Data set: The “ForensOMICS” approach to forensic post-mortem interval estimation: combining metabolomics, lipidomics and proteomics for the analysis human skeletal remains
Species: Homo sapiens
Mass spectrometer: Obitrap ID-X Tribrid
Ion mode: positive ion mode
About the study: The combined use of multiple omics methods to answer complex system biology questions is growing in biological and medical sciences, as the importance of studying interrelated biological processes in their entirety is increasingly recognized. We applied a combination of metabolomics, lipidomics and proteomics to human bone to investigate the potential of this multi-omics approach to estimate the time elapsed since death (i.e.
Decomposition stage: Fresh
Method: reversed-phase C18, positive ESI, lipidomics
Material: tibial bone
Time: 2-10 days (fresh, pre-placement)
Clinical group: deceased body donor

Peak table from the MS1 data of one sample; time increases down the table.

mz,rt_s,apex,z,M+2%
554.4617,319,7.5e5,1,-
607.0940,319,7.1e5,-,-
1124.8212,319,6.6e5,1,24
901.6229,319,6.6e5,-,-
820.5971,319,5.9e5,1,-
689.5228,319,5.4e5,-,-
1168.8470,319,5.4e5,-,-
598.4880,319,5.4e5,1,-
497.4238,319,4.6e5,-,-
1140.8161,319,4.6e5,-,-
1096.7897,319,4.5e5,-,-
866.0965,319,3.9e5,-,-
524.4516,319,3.9e5,-,-
822.5716,319,3.9e5,-,-
924.1379,319,3.8e5,-,-
700.5556,319,3.7e5,-,-
585.4758,319,3.6e5,-,-
1184.8426,319,3.6e5,-,-
554.4252,319,3.6e5,-,-
945.6489,319,3.5e5,-,-
572.4624,319,3.3e5,-,-
594.5296,319,3.2e5,1,-
817.6428,319,3.2e5,-,-
629.5019,319,3.2e5,-,-
568.4561,319,3.2e5,-,-
524.4151,319,3.1e5,-,-
480.4252,319,3.1e5,-,-
409.3718,319,3.1e5,-,-
805.5713,319,3.0e5,1,-
616.4891,319,3.0e5,-,-
921.6890,319,2.9e5,-,-
686.5390,319,2.7e5,-,-
762.0492,319,2.4e5,-,-
575.4118,319,2.4e5,-,-
656.5294,319,2.4e5,-,-
568.7342,321,3.4e5,-,-
887.6078,321,3.0e5,-,-
761.5459,321,2.8e5,-,-
670.5599,322,2.7e5,1,-
472.4360,324,2.9e5,-,-
723.5405,325,4.2e5,1,-
668.5453,326,5.3e5,1,-
696.5764,327,8.9e5,1,13
673.4969,327,4.9e5,-,-
651.4548,328,2.5e5,-,-
469.3643,331,1.2e6,1,-
915.7394,331,4.7e5,1,24
654.5657,331,4.1e5,1,-
525.0427,334,3.1e5,-,-
514.3907,334,2.8e5,-,-
613.0942,334,2.6e5,-,-
906.7530,335,2.9e5,-,-
453.3340,335,1.1e6,1,-
414.4308,335,3.4e5,-,-
513.3867,336,1.2e6,-,-
617.5132,336,1.0e6,-,-
504.4410,336,7.3e5,1,-
524.3742,336,6.1e5,-,-
470.3503,336,5.2e5,-,-
492.4048,336,4.7e5,-,-
492.3636,336,3.3e5,-,-
923.6363,336,3.2e5,-,-
485.3556,336,2.6e5,-,-
407.3368,336,2.6e5,-,-
409.3720,336,2.6e5,-,-
657.5055,338,4.8e5,-,-
626.2147,338,3.9e5,1,31
382.3685,338,3.2e5,-,-
618.5166,338,2.8e5,-,-
713.0093,338,2.7e5,-,-
652.5504,339,4.9e5,-,-
946.1525,339,2.8e5,-,-
1107.8679,339,2.9e5,-,-
589.4601,339,2.7e5,-,-
447.3834,340,4.8e5,1,-
534.4092,340,2.8e5,-,-
604.4962,341,6.0e5,1,-
1083.7895,341,5.6e5,1,-
575.4446,341,4.9e5,-,-
619.5076,341,4.6e5,1,-
1106.8642,341,4.3e5,-,-
569.3629,341,4.1e5,1,-
1061.8065,341,3.6e5,1,-
590.4806,341,3.5e5,-,-
677.5582,342,1.2e6,-,-
678.5643,344,1.2e6,1,-
408.3838,344,8.1e5,1,-
592.4599,345,4.3e5,-,-
859.1019,345,3.0e5,-,-
773.6168,345,2.7e5,-,-
910.1223,345,2.6e5,-,-
866.0956,350,4.3e5,-,-
711.5400,350,4.1e5,-,-
701.5582,354,9.4e5,-,-
1009.7416,355,2.6e5,-,-
519.7111,356,2.8e5,-,-
557.9141,359,1.2e6,2,-
592.7532,359,8.4e5,-,-
491.3739,359,7.9e5,-,-
436.3630,359,6.4e5,-,-
